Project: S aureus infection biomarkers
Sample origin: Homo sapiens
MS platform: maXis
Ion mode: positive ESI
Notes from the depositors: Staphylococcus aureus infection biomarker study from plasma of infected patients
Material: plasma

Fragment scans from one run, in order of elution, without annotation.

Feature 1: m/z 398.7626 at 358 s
m/z              intensité (%)
86.0937          3.3
125.0014         5.7
133.9715         4.0
163.0174         22.3
184.0746         8.1
198.9698         4.3
216.9801         8.6
239.0911         5.0
313.2003         12.5
319.1921         29.2
320.1984         5.7
331.2144         9.3
332.2107         5.4
337.2061         100.0
338.2059         16.1
339.2160         9.8
341.2057         3.3
354.2333         3.1

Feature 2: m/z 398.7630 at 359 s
m/z              intensité (%)
86.0974          5.3
98.9831          7.3
125.0011         13.4
163.0176         25.4
164.0146         6.0
181.0211         4.5
184.0712         17.4
198.9708         6.4
240.1055         5.9
257.1009         5.5
290.9266         4.6
313.2058         5.8
319.1929         41.5
320.2014         10.0
331.2160         16.5
337.2049         100.0
338.2094         18.2
355.2166         5.9

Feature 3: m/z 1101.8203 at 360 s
m/z              intensité (%)
120.0809         42.1
129.1032         15.6
136.0766         55.3
147.0757         26.4
169.0960         19.0
201.1225         9.6
216.1004         15.7
230.1154         15.0
248.1248         81.1
270.1478         20.9
311.1357         11.9
398.1964         18.8
416.2125         100.0
417.2210         23.6
440.2095         16.9
544.2742         13.1
702.3389         10.5
815.4220         11.0

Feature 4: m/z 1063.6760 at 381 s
m/z              intensité (%)
104.1077         20.8
184.0742         44.9
185.0772         2.3
502.3315         5.4
520.3421         100.0
521.3457         26.3
522.3480         4.7
526.3319         4.8
542.3248         4.1
544.3427         95.4
545.3459         26.5
546.3487         4.8
1063.6764        23.3

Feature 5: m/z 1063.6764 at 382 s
m/z              intensité (%)
104.1076         36.8
105.1124         2.0
184.0741         61.8
185.0779         4.8
483.2517         12.9
484.2546         2.9
502.3311         6.8
520.3425         100.0
521.3461         27.3
522.3491         5.8
526.3323         5.2
542.3243         20.8
543.3312         9.3
544.2579         2.8
544.3422         95.4
545.3444         25.1
546.3477         4.1
1063.6781        8.8

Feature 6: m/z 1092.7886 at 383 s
m/z              intensité (%)
104.1065         7.0
120.0824         4.2
146.9840         22.4
184.0738         9.8
288.1563         4.1
398.2049         5.5
542.3227         5.2
566.3347         3.4
575.5053         11.3
597.4926         22.4
598.4890         11.0
721.4792         38.9
722.4373         3.4
722.4899         14.0
780.5551         100.0
781.5595         44.8
782.5630         15.4
783.5612         3.8

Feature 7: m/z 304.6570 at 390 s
m/z              intensité (%)
86.0987          11.7
104.1082         19.1
112.9920         20.3
113.9991         6.5
125.0021         27.6
131.0012         6.1
136.9332         14.7
141.0532         5.9
154.9412         13.0
162.9467         19.0
163.0116         6.3
180.9542         11.6
184.0750         100.0
190.9692         13.0
198.9687         21.4
216.9820         28.2
228.9753         6.9
240.0049         5.9

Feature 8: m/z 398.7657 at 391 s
m/z              intensité (%)
86.0931          3.8
124.9997         16.8
163.0163         27.9
181.0280         3.7
184.0772         10.5
216.9802         6.0
296.2978         3.8
313.2075         12.1
319.1932         24.8
320.1970         10.2
321.2097         4.1
331.2157         15.7
335.2022         3.6
337.2069         100.0
338.2094         17.8
339.2133         6.1
355.2213         4.8
360.2214         5.7

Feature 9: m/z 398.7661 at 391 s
m/z              intensité (%)
86.0961          5.6
97.0682          4.4
125.0014         8.2
163.0165         16.7
181.0273         3.4
184.0770         9.7
216.9815         4.4
283.2749         3.6
296.2965         5.0
313.2104         12.1
317.1877         2.7
319.1942         33.5
320.1992         6.5
331.2184         13.3
337.2070         100.0
338.2128         17.9
339.2128         5.3
355.2267         5.3

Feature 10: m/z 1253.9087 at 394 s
m/z              intensité (%)
104.1079         5.9
184.0747         100.0
185.0781         5.3
478.3333         3.0
496.3431         51.0
497.3465         13.3
498.3492         2.3
758.5746         41.8
759.5797         18.3
760.5815         4.7
1253.9117        14.1

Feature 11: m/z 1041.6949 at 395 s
m/z              intensité (%)
104.1080         23.8
184.0747         50.3
185.0784         3.5
478.3338         5.7
496.3430         100.0
497.3462         24.6
498.3477         4.2
518.3229         2.1
528.3479         5.0
546.3596         93.9
547.3628         28.8
548.3664         5.3
1041.6949        16.0

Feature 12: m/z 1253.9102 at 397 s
m/z              intensité (%)
104.1081         8.7
184.0755         100.0
185.0795         5.6
186.0795         2.0
496.3452         40.7
497.3480         10.0
758.4827         2.1
758.5736         31.6
759.5765         12.4
760.5762         3.3
781.5560         2.0
1253.9059        8.3

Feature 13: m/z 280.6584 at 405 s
m/z              intensité (%)
104.1089         36.3
112.9921         18.5
118.9226         9.8
125.0023         18.6
131.0025         12.7
136.9324         21.0
149.0159         7.8
154.9452         13.6
162.9459         18.0
172.9565         15.4
180.9600         7.3
184.0758         100.0
185.0759         7.9
190.9666         39.1
192.9612         10.5
198.9685         13.7
216.9805         43.7
228.9814         14.9

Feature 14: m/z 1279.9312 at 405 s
m/z              intensité (%)
104.1083         7.4
184.0755         100.0
185.0779         5.4
504.3520         2.2
522.3617         41.0
523.3653         12.4
758.5788         35.1
759.5818         15.7
760.5895         3.9
1279.9326        8.3

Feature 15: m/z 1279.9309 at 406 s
m/z              intensité (%)
104.1096         9.1
184.0753         100.0
185.0783         6.5
522.3624         28.2
523.3683         7.8
758.5764         26.4
759.5798         12.5
760.5883         3.4
780.5624         4.0
1279.9233        6.9

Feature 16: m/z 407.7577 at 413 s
m/z              intensité (%)
125.0010         17.9
163.0152         19.2
174.9959         10.1
181.0262         12.5
184.0742         100.0
185.0132         6.6
187.0033         5.7
191.0343         9.1
199.0273         7.7
211.0382         6.2
226.0419         5.9
240.1018         5.8
262.2570         7.0
264.2703         26.1
265.2666         7.2
333.1572         8.7
334.1750         14.8
335.1660         14.1

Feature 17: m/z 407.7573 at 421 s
m/z              intensité (%)
95.0889          6.7
116.9864         6.5
125.0018         15.6
159.0123         7.5
163.0201         13.6
174.9929         8.3
179.9818         7.0
181.0286         5.7
184.0735         100.0
189.0040         12.9
191.0074         6.7
203.0199         8.0
262.2556         17.0
264.2716         20.8
333.1536         7.0
334.1645         8.4
335.1727         18.0
336.1701         9.1

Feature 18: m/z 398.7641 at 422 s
m/z              intensité (%)
86.0948          4.0
125.0002         11.2
162.9515         4.4
163.0163         21.3
172.9524         2.8
181.0285         7.6
184.0753         20.0
198.9719         2.6
216.9780         3.6
295.1967         4.1
313.2105         11.5
319.1949         33.7
320.1946         8.3
331.2162         9.9
337.2063         100.0
338.2112         29.8
339.2147         2.8
355.2172         10.0

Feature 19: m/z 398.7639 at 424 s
m/z              intensité (%)
86.0977          4.3
125.0020         9.0
163.0168         20.8
181.0246         9.2
184.0735         16.2
198.9727         3.9
216.9828         9.5
264.2732         2.8
295.1972         2.9
313.2069         9.7
319.1965         36.0
320.2005         5.6
331.2148         18.0
337.2065         100.0
338.2114         19.7
339.2104         3.7
340.2044         2.8
355.2182         8.8

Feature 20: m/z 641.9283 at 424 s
m/z              intensité (%)
89.0619          31.6
102.0686         13.1
133.0869         100.0
177.1132         91.9
184.0776         29.0
188.1044         14.3
221.1388         38.2
257.2492         17.8
283.1808         18.1
289.1634         28.5
331.1798         14.9
333.1906         37.3
334.1982         14.5
377.2191         31.0
378.2205         11.2
385.2573         12.6
443.2957         19.1
477.2277         11.4

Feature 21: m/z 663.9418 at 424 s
m/z              intensité (%)
89.0593          8.1
111.1130         8.2
131.0685         10.6
133.0871         100.0
169.1889         8.6
175.1008         11.2
177.1127         74.1
184.0788         19.1
213.2279         11.3
221.1416         22.8
289.1621         21.8
331.1693         19.0
333.1949         35.1
337.2072         14.2
375.2010         9.2
377.2152         19.3
385.2589         9.4
419.2233         12.1

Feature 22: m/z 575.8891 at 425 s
m/z              intensité (%)
89.0599          16.4
117.0912         11.7
133.0881         100.0
134.0945         8.8
144.0768         11.5
177.1140         79.7
184.0722         9.7
221.1389         38.9
283.1787         17.6
289.1645         31.6
333.1916         54.6
337.2064         12.9
375.2022         13.6
377.2218         28.2
385.2584         9.9
421.2463         9.7
478.3305         13.4
479.2576         9.8

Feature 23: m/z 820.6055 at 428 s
m/z              intensité (%)
89.0597          4.0
117.0902         4.4
133.0881         25.8
146.9830         6.6
169.1949         5.9
175.1002         3.4
177.1130         17.5
184.0746         100.0
185.0799         12.3
213.2193         4.6
221.1396         7.5
239.1484         2.9
257.2496         7.0
301.2757         3.0
302.2751         3.0
502.3342         5.2
803.5708         4.6
820.6004         11.2

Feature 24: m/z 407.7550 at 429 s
m/z              intensité (%)
125.0027         23.0
140.9823         8.3
152.9970         6.9
157.0193         11.3
163.0175         30.8
167.0074         7.0
174.9883         10.0
184.0744         100.0
185.0114         10.8
189.0062         18.3
191.0030         6.5
205.0139         7.2
227.0406         7.0
262.2604         11.5
264.2729         26.9
334.1684         11.8
335.1690         14.8
353.1765         6.7

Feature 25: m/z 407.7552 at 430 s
m/z              intensité (%)
86.0972          16.8
125.0008         18.7
140.9826         6.7
163.0162         35.0
174.9922         12.2
184.0746         100.0
185.0095         16.4
185.0804         10.8
189.0063         14.8
191.0058         11.8
192.9980         6.5
201.0056         6.9
203.0202         9.9
262.2534         9.5
264.2697         20.4
333.1455         8.0
334.1723         12.5
335.1765         11.1

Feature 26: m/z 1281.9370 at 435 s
m/z              intensité (%)
104.1080         4.8
184.0746         100.0
185.0775         6.0
506.3626         2.3
524.3737         45.5
525.3778         12.2
758.5738         38.6
759.5763         17.5
760.5812         4.5
1281.9384        13.3

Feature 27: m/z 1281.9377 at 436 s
m/z              intensité (%)
104.1077         5.1
184.0744         100.0
185.0780         6.2
506.3626         2.2
524.3733         39.2
525.3746         11.0
758.5746         29.8
759.5734         15.0
760.5828         3.7
1281.9392        8.4

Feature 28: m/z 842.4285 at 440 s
m/z              intensité (%)
133.0889         6.6
147.0498         4.3
177.1171         4.4
184.0745         32.8
185.0801         3.0
191.0774         3.6
281.0548         10.8
282.0581         3.5
283.0551         3.2
299.0629         100.0
300.0648         26.7
301.0618         10.2
302.0598         3.8
323.1017         4.2
325.0820         4.4
502.3325         3.3
503.3260         3.3
575.4975         4.0

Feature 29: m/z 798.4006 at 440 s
m/z              intensité (%)
133.0874         2.3
147.0491         2.8
184.0743         100.0
185.0779         4.6
191.0735         2.0
281.0529         5.5
299.0636         42.7
300.0630         10.5
301.0622         4.9
502.3364         3.4

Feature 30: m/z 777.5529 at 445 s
m/z              intensité (%)
109.1017         3.6
123.1172         3.8
146.9827         91.7
184.0742         100.0
185.0779         7.5
263.2401         4.6
443.2565         6.2
465.2375         8.4
478.3311         18.9
479.3345         4.8
502.3312         24.0
503.3307         7.0
575.5088         36.9
576.5099         14.6
597.4891         77.3
598.4899         21.6
721.4796         60.3
722.4886         15.6

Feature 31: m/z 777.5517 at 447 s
m/z              intensité (%)
86.0968          4.6
109.1019         2.5
125.0000         3.1
146.9831         79.5
184.0742         100.0
185.0790         6.3
239.2399         3.6
263.2389         4.7
465.2392         5.0
478.3330         13.5
502.3317         14.1
503.3391         4.4
575.5065         42.0
576.5032         6.9
597.4899         60.0
598.4910         15.6
721.4810         47.1
722.4797         9.7

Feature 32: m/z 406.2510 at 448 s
m/z              intensité (%)
86.0986          11.9
125.0012         17.7
157.0210         12.6
161.0134         7.6
163.0157         35.4
167.0015         9.1
169.0156         7.3
174.9937         6.5
181.0242         8.2
184.0750         100.0
185.0107         8.9
185.0803         5.8
189.0078         24.3
211.0296         6.6
240.1031         6.9
264.2697         20.1
334.1723         18.1
335.1716         7.6

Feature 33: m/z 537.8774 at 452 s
m/z              intensité (%)
163.0193         17.1
177.1120         8.4
184.0735         21.9
216.9812         8.3
307.1122         8.5
313.2010         8.4
319.1994         29.2
320.2026         10.2
331.2171         22.3
337.2066         100.0
338.2070         13.1
339.2158         10.3
367.1914         12.9
419.2440         9.9
478.2757         11.0
478.3322         78.7
479.3325         27.0
502.3375         12.7

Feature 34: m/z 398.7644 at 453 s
m/z              intensité (%)
98.9822          4.6
125.0000         7.1
163.0173         30.5
184.0716         20.6
185.0751         4.6
190.9647         5.8
216.9784         7.2
264.2655         12.9
311.2991         7.2
313.2009         15.1
319.1960         48.6
320.1985         10.2
331.2176         21.2
332.2159         4.5
337.2058         100.0
338.2060         10.4
339.2158         5.8
355.2221         13.7

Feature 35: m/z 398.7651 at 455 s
m/z              intensité (%)
125.0017         10.9
162.9463         3.0
163.0152         16.6
166.0615         4.2
181.0313         6.3
184.0742         27.3
190.9641         3.1
216.9819         3.4
283.2662         2.9
295.2007         3.6
313.2018         8.2
319.1975         22.2
320.2027         5.0
331.2185         18.1
337.2075         100.0
338.2090         19.0
355.2164         11.7
360.2304         3.4

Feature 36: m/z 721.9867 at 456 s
m/z              intensité (%)
89.0620          3.7
125.0019         6.2
133.0867         13.7
177.1148         10.4
184.0746         100.0
185.0793         9.8
186.0759         5.3
199.0934         4.0
221.1408         4.7
265.1694         2.8
289.1640         6.4
333.1913         7.5
353.2152         3.6
361.2746         3.6
376.2141         2.9
377.2107         5.2
577.5209         3.3
578.5209         3.2

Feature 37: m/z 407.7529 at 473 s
m/z              intensité (%)
86.0985          7.1
125.0016         24.0
153.0165         5.5
163.0140         8.4
164.0216         5.0
165.0235         5.5
184.0741         100.0
185.0089         6.0
185.0796         9.9
189.0050         13.5
201.0091         5.2
262.2461         8.6
263.2620         5.6
264.2732         22.0
265.2523         5.4
335.1627         8.7
337.2045         8.8
343.1888         4.9

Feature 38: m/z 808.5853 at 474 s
m/z              intensité (%)
146.9825         28.3
184.0742         100.0
185.0773         5.2
601.5217         3.3
603.5382         6.1
604.5422         2.4
623.5039         7.4
624.5071         3.2
625.5195         14.7
626.5236         6.2
627.5312         2.8
747.4973         5.5
748.4985         2.5
749.5110         12.5
750.5158         5.2
751.5245         2.6
806.5703         9.3
808.5860         15.6

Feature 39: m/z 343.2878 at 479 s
m/z              intensité (%)
56.0505          4.3
86.0918          5.6
96.0841          5.8
113.0272         4.1
125.0016         27.3
184.0742         100.0
185.0767         10.3
256.2578         4.8
264.2691         54.1
265.2766         17.2

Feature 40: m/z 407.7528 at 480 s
m/z              intensité (%)
125.0017         19.4
140.9877         6.2
163.0167         25.0
170.9951         8.1
174.9896         11.3
176.9869         6.9
181.0272         6.3
184.0746         100.0
185.0092         6.9
185.0812         7.7
189.0055         13.0
191.0004         8.5
203.0194         8.4
262.2516         8.2
264.2693         15.1
265.2723         6.2
335.1534         5.7
335.1774         6.1

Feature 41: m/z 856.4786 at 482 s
m/z              intensité (%)
133.0834         4.6
145.0684         9.3
147.0479         100.0
148.0502         9.8
165.0587         5.9
177.1136         4.9
184.0745         32.3
189.0964         12.3
191.0741         44.1
192.0767         4.8
225.0439         20.0
226.0425         5.5
235.1012         20.8
284.0004         4.6
295.1075         8.5
313.1155         6.5
585.3331         8.2
856.4781         4.6

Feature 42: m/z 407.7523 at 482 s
m/z              intensité (%)
86.0966          8.1
95.0893          6.8
124.9984         18.4
137.0021         6.2
140.9857         7.9
163.0172         34.0
165.0221         6.7
170.9963         9.6
174.9896         9.5
181.0215         9.6
184.0742         100.0
184.9869         6.4
189.0062         25.8
203.0229         8.5
262.2557         14.4
264.2697         26.7
334.1721         14.1
335.1647         7.5

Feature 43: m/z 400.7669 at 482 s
m/z              intensité (%)
115.9669         2.9
125.0019         13.3
140.9884         3.4
148.9648         3.1
163.0143         5.9
184.0748         100.0
185.0789         3.0
196.0232         3.3
208.0282         4.1
256.0048         3.8
264.2728         6.1
272.9917         6.1
273.9986         3.4
313.2057         4.1
319.1963         5.1
337.2090         22.6
338.2081         8.1
360.2199         3.5

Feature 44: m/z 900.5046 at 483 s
m/z              intensité (%)
133.0869         12.6
145.0685         19.2
147.0487         63.0
184.0740         100.0
185.0803         9.0
189.0938         11.6
191.0729         22.0
225.0433         16.8
226.0436         8.2
235.1012         11.9
285.0136         12.9
315.0148         9.6
324.9984         14.1
355.0064         8.7
355.0726         54.8
356.0729         19.6
357.0654         21.4
373.0827         8.5

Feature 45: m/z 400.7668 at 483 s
m/z              intensité (%)
86.0971          5.7
104.1064         5.0
125.0025         8.9
163.0166         5.2
167.0380         4.4
172.0229         3.7
184.0341         3.8
184.0739         100.0
185.0782         6.2
202.0363         3.5
236.0583         4.2
257.0030         3.5
258.0025         10.2
260.0009         3.5
264.2679         8.4
273.9969         3.7
319.1955         5.9
337.2063         13.4

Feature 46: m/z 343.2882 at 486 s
m/z              intensité (%)
86.0988          5.0
96.0860          2.0
98.9863          4.3
125.0010         30.0
184.0743         100.0
185.0786         4.7
186.0751         2.6
236.2404         2.2
256.2674         5.6
264.2702         56.4
265.2690         6.1

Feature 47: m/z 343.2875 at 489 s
m/z              intensité (%)
86.0934          2.2
98.9869          3.2
125.0012         17.2
166.0576         2.7
184.0750         100.0
185.0777         12.9
186.0773         2.2
236.2354         2.4
256.2673         3.2
264.2690         46.5
265.2746         14.0

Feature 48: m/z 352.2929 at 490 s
m/z              intensité (%)
82.0650          2.8
86.0960          3.6
98.9837          2.5
125.0005         18.5
184.0743         100.0
185.0774         7.4
236.2407         3.8
256.2677         2.4
262.2583         2.2
264.2699         53.7
265.2728         14.3

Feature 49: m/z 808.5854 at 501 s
m/z              intensité (%)
146.9825         38.7
184.0742         100.0
185.0773         4.3
601.5203         4.1
603.5374         7.9
604.5419         3.0
623.5043         10.4
624.5079         4.9
625.5181         18.5
626.5224         7.1
627.5286         3.1
747.4951         6.8
748.5015         3.7
749.5117         14.1
750.5148         6.5
751.5220         2.8
806.5704         8.4
808.5864         18.6

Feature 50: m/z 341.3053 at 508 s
m/z              intensité (%)
96.0876          6.0
101.0620         5.6
125.0020         15.5
165.0485         6.1
173.1514         5.4
184.0729         100.0
185.0744         8.8
237.2408         6.8
262.2544         25.2
263.2560         5.4
264.2414         5.9
264.2693         38.5
285.2707         6.1

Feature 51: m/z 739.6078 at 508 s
m/z              intensité (%)
125.0014         5.3
146.9831         7.3
184.0405         2.7
184.0740         70.1
185.0781         2.8
186.0800         3.0
341.3066         11.0
342.3099         3.3
361.0324         2.2
361.1632         2.4
381.2224         2.7
381.2978         100.0
382.2450         2.1
382.3010         21.8
478.3263         4.5
521.2551         3.3
601.5162         3.3
603.5450         4.9

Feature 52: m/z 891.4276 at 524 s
m/z              intensité (%)
77.0003          3.1
145.0687         5.3
147.0474         13.6
165.0594         5.7
167.0550         4.5
177.1141         3.8
184.0753         30.1
189.0946         9.0
190.0943         5.3
191.0745         12.8
192.0715         3.4
225.0441         3.3
235.1042         4.5
265.1645         3.8
301.0574         3.3
478.3307         3.5
888.5042         5.2
891.4289         100.0

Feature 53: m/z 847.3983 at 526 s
m/z              intensité (%)
133.0865         2.5
147.0477         6.3
184.0743         100.0
185.0762         7.3
189.0959         2.1
191.0760         3.0
502.3275         2.3
847.4042         14.3

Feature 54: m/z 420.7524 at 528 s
m/z              intensité (%)
86.0972          16.3
124.9996         35.8
142.9808         14.4
153.0221         13.4
155.0053         15.3
157.0202         16.8
163.0156         51.6
167.0005         17.7
168.9900         12.9
174.9894         19.6
181.0252         18.3
184.0735         100.0
185.0108         15.2
189.0059         29.9
191.0048         18.1
203.0202         14.3
211.0051         12.4
229.0338         12.9

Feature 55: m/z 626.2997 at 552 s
m/z              intensité (%)
133.0859         10.5
177.1145         14.3
221.1416         8.3
239.0976         10.9
290.9900         5.7
331.9593         6.9
355.0620         6.0
404.0187         5.9
478.9928         8.6
479.2466         6.3
479.9823         5.6
541.0112         21.3
542.0118         12.1
560.0251         5.7
622.0312         6.5
623.0349         100.0
624.0330         40.1
626.3012         9.6

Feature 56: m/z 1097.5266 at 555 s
m/z              intensité (%)
121.0259         1.9
133.0883         6.2
145.0685         6.6
147.0470         17.0
148.0464         5.0
149.0467         1.9
165.0618         2.1
184.0723         4.0
189.0951         11.3
191.0769         7.4
233.1214         4.2
235.1000         4.8
237.0892         1.9
285.0146         2.1
301.0619         2.0
357.0724         2.0
359.0257         2.1
1097.5248        100.0

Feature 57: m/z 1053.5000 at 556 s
m/z              intensité (%)
133.0871         5.5
145.0686         4.5
147.0481         13.3
149.0499         2.7
177.1167         3.0
184.0702         2.3
189.0925         3.3
190.0975         2.8
191.0753         8.8
193.0764         2.4
195.0434         2.3
225.0481         3.2
235.1012         2.8
236.1093         2.3
239.0970         4.4
299.0699         2.4
657.3733         2.6
1053.5033        100.0

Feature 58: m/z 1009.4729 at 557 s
m/z              intensité (%)
133.0850         3.6
145.0704         1.8
146.0703         1.9
147.0485         13.8
148.0483         3.8
150.0504         1.9
177.1116         3.4
184.0720         4.4
189.0956         2.2
191.0752         6.9
192.0735         2.5
195.0530         1.7
221.0689         2.0
235.0869         1.8
239.0908         1.8
279.1268         2.0
481.2765         1.7
1009.4756        100.0

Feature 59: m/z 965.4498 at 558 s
m/z              intensité (%)
103.0204         1.9
133.0853         2.4
145.0654         2.7
146.0722         1.8
147.0488         13.1
148.0514         1.8
149.0451         2.3
177.1153         4.0
189.0990         2.7
191.0763         5.9
192.0762         1.8
195.0500         2.5
225.0476         1.8
235.1028         1.5
239.0996         1.6
283.1801         1.5
323.1534         1.5
965.4554         100.0

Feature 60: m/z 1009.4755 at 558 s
m/z              intensité (%)
87.0437          5.8
89.0637          6.2
133.0890         19.6
134.0910         6.0
145.0673         19.6
147.0489         39.3
148.0504         5.0
165.0592         6.5
177.1144         10.8
184.0780         6.1
189.0955         13.7
191.0778         9.7
235.1025         8.9
355.0682         6.1
359.0360         5.6
657.3923         5.3
702.3984         6.3
1009.4775        100.0

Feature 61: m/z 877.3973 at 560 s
m/z              intensité (%)
125.0004         2.6
145.0697         2.9
147.0491         8.5
184.0742         100.0
185.0771         5.8
191.0721         2.9
299.0591         2.0
877.3950         67.2

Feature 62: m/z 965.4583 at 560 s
m/z              intensité (%)
89.0636          8.1
133.0884         24.9
144.0766         7.6
145.0682         16.3
147.0482         48.7
177.0366         7.8
177.1087         11.5
189.0955         12.8
191.0770         27.5
195.0534         6.7
227.0407         8.1
235.0956         9.8
279.1293         7.7
299.0610         12.3
551.3015         6.8
702.3946         7.9
745.4169         10.8
965.4540         100.0

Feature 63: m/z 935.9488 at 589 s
m/z              intensité (%)
89.0601          23.2
133.0848         31.5
145.0686         20.4
147.0475         100.0
166.0947         24.5
177.1078         16.1
188.1036         12.2
189.0970         20.1
191.0747         46.3
195.0515         13.4
210.1134         11.0
225.0403         16.9
299.0643         15.9
305.9796         26.1
525.2887         12.2
613.3401         12.9
789.3944         10.8
935.9470         95.8

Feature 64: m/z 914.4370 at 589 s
m/z              intensité (%)
133.0855         12.4
144.0776         6.9
145.0686         10.4
147.0448         51.5
166.0924         12.0
177.1129         13.4
184.0739         7.2
188.1035         6.7
189.0945         7.9
191.0707         21.5
225.0346         6.7
283.9970         6.3
299.0670         10.6
525.2927         6.6
701.3839         6.5
910.3748         9.4
911.3917         22.4
914.4308         100.0

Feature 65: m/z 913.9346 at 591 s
m/z              intensité (%)
133.0871         16.3
144.0768         7.0
145.0683         14.3
147.0482         47.3
177.1112         20.2
188.1059         14.1
191.0736         17.7
225.0448         12.4
235.1003         7.6
283.1812         7.7
299.0596         7.1
569.3154         7.2
613.3475         6.9
745.4285         6.6
910.3881         8.8
911.3977         8.9
912.3954         7.9
913.9290         100.0

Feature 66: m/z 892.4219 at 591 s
m/z              intensité (%)
133.0884         12.6
144.0760         12.2
147.0480         65.7
165.0565         8.6
177.1127         14.0
189.0962         8.4
191.0738         19.5
195.0502         11.3
221.1352         9.0
225.0437         12.0
233.1213         9.9
249.0758         8.6
300.0676         8.9
525.2905         13.2
569.3158         10.9
613.3359         12.0
701.3845         10.6
892.4169         100.0

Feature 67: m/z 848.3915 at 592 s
m/z              intensité (%)
133.0889         11.7
145.0709         14.6
146.9783         5.9
147.0477         36.5
167.0596         5.6
177.1115         18.5
184.0737         67.9
189.0963         6.4
190.0953         6.7
191.0716         8.2
192.0768         12.9
195.0514         11.0
225.0412         8.3
235.1059         6.6
569.2988         5.9
721.4797         7.7
780.5451         6.9
848.3980         100.0

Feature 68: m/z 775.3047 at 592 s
m/z              intensité (%)
184.0742         100.0
185.0749         9.7
354.2840         2.4
385.2733         14.1
386.2809         2.2
390.2794         2.3
775.3091         80.2

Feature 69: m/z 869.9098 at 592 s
m/z              intensité (%)
133.0874         17.3
144.0777         8.1
145.0670         6.7
147.0477         48.0
149.0444         10.9
165.0571         7.5
166.0887         12.9
167.0530         8.3
177.1129         20.9
184.0731         16.1
188.1042         11.0
189.0962         9.6
191.0733         18.8
192.0742         7.3
232.1278         6.7
239.1478         7.4
525.2767         6.6
869.9050         100.0

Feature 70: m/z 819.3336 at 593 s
m/z              intensité (%)
119.0556         2.0
125.0042         4.5
133.0847         3.2
145.0682         5.0
147.0493         11.2
177.1132         2.1
184.0275         2.1
184.0743         100.0
185.0773         8.7
186.0775         2.7
189.0963         3.6
191.0755         5.3
225.0453         4.2
299.0582         6.6
759.5431         2.3
819.3345         29.3

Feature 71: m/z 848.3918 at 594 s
m/z              intensité (%)
133.0867         13.7
145.0664         10.7
147.0482         47.8
177.1129         10.5
184.0741         65.0
188.1013         6.4
189.0952         11.9
195.0475         16.0
221.1401         5.9
225.0413         11.6
239.0934         7.1
254.1432         6.1
569.3185         6.1
597.4950         5.7
657.3722         6.3
780.5522         8.1
781.5586         6.2
848.3896         100.0

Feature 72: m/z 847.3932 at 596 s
m/z              intensité (%)
133.0879         31.7
144.0789         12.6
147.0493         91.5
149.0438         12.8
177.1094         14.6
184.0742         94.7
189.0990         17.4
191.0742         27.8
195.0456         13.7
225.0431         27.6
239.0942         12.6
283.1694         13.0
299.0622         15.1
355.0746         19.1
525.2899         12.6
569.3149         19.8
657.3469         13.9
847.3995         100.0

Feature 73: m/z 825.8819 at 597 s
m/z              intensité (%)
133.0853         11.3
145.0679         11.4
147.0495         28.9
177.1124         11.7
184.0749         100.0
185.0771         10.8
189.0918         11.5
191.0729         14.2
195.0529         7.2
225.0451         7.2
232.1281         5.7
299.0592         9.9
437.2376         6.4
481.2595         8.3
525.2822         7.3
569.3181         11.6
745.4330         5.6
825.8795         80.5

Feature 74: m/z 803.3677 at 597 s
m/z              intensité (%)
121.0364         3.5
145.0717         3.3
146.9810         29.7
147.0484         17.2
177.1153         3.2
184.0744         100.0
185.0744         4.7
189.0937         5.3
191.0695         8.7
299.0652         4.2
481.2632         3.5
601.5269         10.1
621.4810         4.7
623.5002         26.0
745.4485         3.9
745.4832         5.2
747.4977         12.1
803.3683         31.7
